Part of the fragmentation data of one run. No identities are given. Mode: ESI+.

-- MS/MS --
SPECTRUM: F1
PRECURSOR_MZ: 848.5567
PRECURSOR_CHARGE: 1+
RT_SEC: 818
* 86.0970 122
* 124.9999 59
* 184.0733 999
* 185.0768 145
* 186.0776 58
* 830.5446 44
* 848.5576 148

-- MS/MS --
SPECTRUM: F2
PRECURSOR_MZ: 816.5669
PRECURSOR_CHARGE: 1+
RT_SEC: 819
* 86.0970 135
* 125.0000 65
* 184.0735 999
* 185.0769 105
* 186.0778 42
* 816.5699 196

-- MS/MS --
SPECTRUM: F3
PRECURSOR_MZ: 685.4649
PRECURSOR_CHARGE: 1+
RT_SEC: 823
* 86.0971 157
* 104.1075 37
* 125.0002 60
* 184.0734 999
* 185.0772 73
* 317.2099 40
* 597.3766 40

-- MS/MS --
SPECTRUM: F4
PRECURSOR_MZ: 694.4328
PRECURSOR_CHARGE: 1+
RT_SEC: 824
* 70.9458 56
* 70.9503 31
* 86.0970 137
* 125.0001 61
* 184.0734 999
* 185.0768 46
* 694.4319 183

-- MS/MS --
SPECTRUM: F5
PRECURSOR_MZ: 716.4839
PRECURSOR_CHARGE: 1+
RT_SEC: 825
* 60.0816 32
* 86.0970 116
* 125.0002 59
* 184.0734 999
* 716.4880 238

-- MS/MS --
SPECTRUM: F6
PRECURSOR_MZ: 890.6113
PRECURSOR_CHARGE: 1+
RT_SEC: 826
* 86.0970 115
* 125.0000 52
* 184.0735 999
* 890.6127 325

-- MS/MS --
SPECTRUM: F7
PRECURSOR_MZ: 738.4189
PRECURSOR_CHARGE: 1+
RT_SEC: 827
* 86.0970 110
* 125.0000 51
* 184.0734 999
* 738.4208 154

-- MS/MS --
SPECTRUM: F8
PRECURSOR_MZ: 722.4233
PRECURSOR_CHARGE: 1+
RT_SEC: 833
* 86.0970 104
* 124.9999 46
* 184.0734 999
* 722.4236 265

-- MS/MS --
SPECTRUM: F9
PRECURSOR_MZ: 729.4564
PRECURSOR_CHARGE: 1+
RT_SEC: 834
* 60.0815 30
* 86.0970 132
* 125.0001 71
* 184.0734 999
* 185.0768 76
* 729.4569 125

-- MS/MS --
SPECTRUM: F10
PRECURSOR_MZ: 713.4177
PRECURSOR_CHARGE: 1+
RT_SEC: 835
* 86.0970 137
* 125.0000 62
* 184.0733 999
* 185.0775 62

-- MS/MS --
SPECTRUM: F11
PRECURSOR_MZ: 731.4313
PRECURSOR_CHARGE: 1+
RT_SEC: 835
* 60.0817 54
* 70.9543 104
* 86.0971 162
* 104.1077 34
* 125.0000 72
* 184.0733 999
* 185.0767 67

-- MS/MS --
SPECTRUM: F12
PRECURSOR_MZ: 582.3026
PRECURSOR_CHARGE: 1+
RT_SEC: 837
* 60.0817 30
* 69.0456 34
* 86.0971 120
* 124.9996 45
* 184.0734 999
* 582.3027 340

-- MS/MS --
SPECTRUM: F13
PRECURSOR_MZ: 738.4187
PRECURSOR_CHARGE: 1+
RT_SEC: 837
* 86.0970 127
* 125.0000 51
* 184.0734 999

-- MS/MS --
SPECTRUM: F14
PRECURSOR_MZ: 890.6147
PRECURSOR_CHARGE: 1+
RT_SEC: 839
* 86.0970 136
* 125.0000 60
* 184.0734 999
* 185.0769 45
* 890.6133 118

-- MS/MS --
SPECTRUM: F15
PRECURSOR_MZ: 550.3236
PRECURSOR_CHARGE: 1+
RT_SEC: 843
* 60.0817 12
* 86.0971 43
* 124.9377 390
* 142.9481 353
* 184.0732 194
* 239.0957 16
* 264.2694 17
* 406.2094 56
* 434.3807 12
* 448.3780 106
* 532.3541 15
* 550.3241 999

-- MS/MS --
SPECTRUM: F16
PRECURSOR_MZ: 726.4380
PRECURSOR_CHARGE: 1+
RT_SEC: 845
* 60.0817 34
* 86.0970 152
* 124.9999 65
* 184.0734 999
* 185.0768 51

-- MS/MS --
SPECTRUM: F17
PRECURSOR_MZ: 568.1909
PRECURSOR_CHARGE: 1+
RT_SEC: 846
* 73.0476 176
* 86.0971 120
* 91.0579 362
* 149.0450 41
* 167.0558 136
* 181.0726 44
* 184.0735 999
* 185.0769 37
* 223.0636 218
* 225.0430 158
* 237.0794 674
* 281.0501 139
* 285.0089 262
* 297.0822 43
* 299.0617 644
* 344.9763 79
* 355.0698 215
* 371.1013 957
* 445.1199 38
* 503.1080 131
* 519.1390 649
* 568.1902 85

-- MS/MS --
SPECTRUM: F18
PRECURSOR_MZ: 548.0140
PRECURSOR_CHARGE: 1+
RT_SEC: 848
* 67.0551 34
* 69.0457 38
* 86.0970 220
* 107.0494 32
* 125.0004 89
* 184.0735 999
* 548.0142 190

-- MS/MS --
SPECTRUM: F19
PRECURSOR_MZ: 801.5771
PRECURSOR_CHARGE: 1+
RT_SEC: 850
* 86.0970 151
* 125.0000 65
* 184.0734 999
* 185.0770 100

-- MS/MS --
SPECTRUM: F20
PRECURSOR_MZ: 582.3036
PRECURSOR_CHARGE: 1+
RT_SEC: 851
* 70.9852 88
* 86.0970 108
* 125.0004 37
* 184.0733 999
* 383.2531 51
* 582.3058 291

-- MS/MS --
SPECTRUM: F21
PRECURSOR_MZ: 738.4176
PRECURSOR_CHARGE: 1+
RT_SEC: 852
* 60.0817 35
* 71.0468 43
* 86.0970 124
* 125.0001 44
* 184.0734 999
* 185.0771 35

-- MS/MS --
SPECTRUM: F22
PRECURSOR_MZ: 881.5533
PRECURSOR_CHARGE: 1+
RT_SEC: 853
* 86.0970 163
* 125.0000 67
* 184.0734 999
* 185.0769 72
* 881.5573 100

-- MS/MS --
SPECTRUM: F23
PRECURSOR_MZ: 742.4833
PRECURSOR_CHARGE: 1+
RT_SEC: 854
* 60.0817 33
* 86.0971 163
* 125.0000 75
* 184.0734 999
* 185.0772 38
* 733.4734 33
* 742.4908 108

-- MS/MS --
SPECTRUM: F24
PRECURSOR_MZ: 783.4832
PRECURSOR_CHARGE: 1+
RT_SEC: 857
* 60.0816 38
* 86.0970 139
* 125.0000 70
* 184.0734 999
* 185.0771 157
* 186.0779 109

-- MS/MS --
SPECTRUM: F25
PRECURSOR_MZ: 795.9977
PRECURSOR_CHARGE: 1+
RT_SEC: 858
* 60.0816 33
* 86.0970 146
* 124.9998 64
* 184.0731 999

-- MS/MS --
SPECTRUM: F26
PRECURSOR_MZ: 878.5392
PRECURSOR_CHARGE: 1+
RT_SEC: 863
* 86.0970 129
* 125.0000 63
* 184.0734 999
* 185.0771 35
* 878.5444 105

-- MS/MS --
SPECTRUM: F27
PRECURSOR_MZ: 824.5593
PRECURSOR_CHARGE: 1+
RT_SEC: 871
* 86.0970 145
* 124.9999 56
* 184.0734 999
* 185.0770 56
* 228.0803 152
* 824.5626 185

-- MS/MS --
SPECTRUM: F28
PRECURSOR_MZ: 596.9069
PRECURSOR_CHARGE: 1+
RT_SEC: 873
* 86.0971 174
* 125.0003 67
* 184.0735 999
* 185.0779 30
* 239.1394 84
* 241.1568 33
* 325.1743 31
* 411.2498 90
* 413.2638 77
* 596.9124 194

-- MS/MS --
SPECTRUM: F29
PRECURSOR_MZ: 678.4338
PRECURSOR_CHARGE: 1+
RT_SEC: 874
* 86.0970 102
* 125.0003 44
* 184.0734 999
* 185.0776 37
* 644.4260 30
* 660.4230 61
* 678.4333 128

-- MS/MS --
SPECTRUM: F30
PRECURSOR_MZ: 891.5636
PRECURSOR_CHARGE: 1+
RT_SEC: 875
* 86.0970 148
* 125.0000 72
* 184.0734 999
* 185.0770 70

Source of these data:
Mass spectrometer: Q Exactive
Preparation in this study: Mouse whole brain chloroform lipid extract diluted 3x; reverse phase LC, Q Exactive, positive electrospray, MS/MS with inclusion list at several collision energies.
Sample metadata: method: reverse phase LC, Q Exactive, positive mode; run type: standard; material: lipid standard mix
Data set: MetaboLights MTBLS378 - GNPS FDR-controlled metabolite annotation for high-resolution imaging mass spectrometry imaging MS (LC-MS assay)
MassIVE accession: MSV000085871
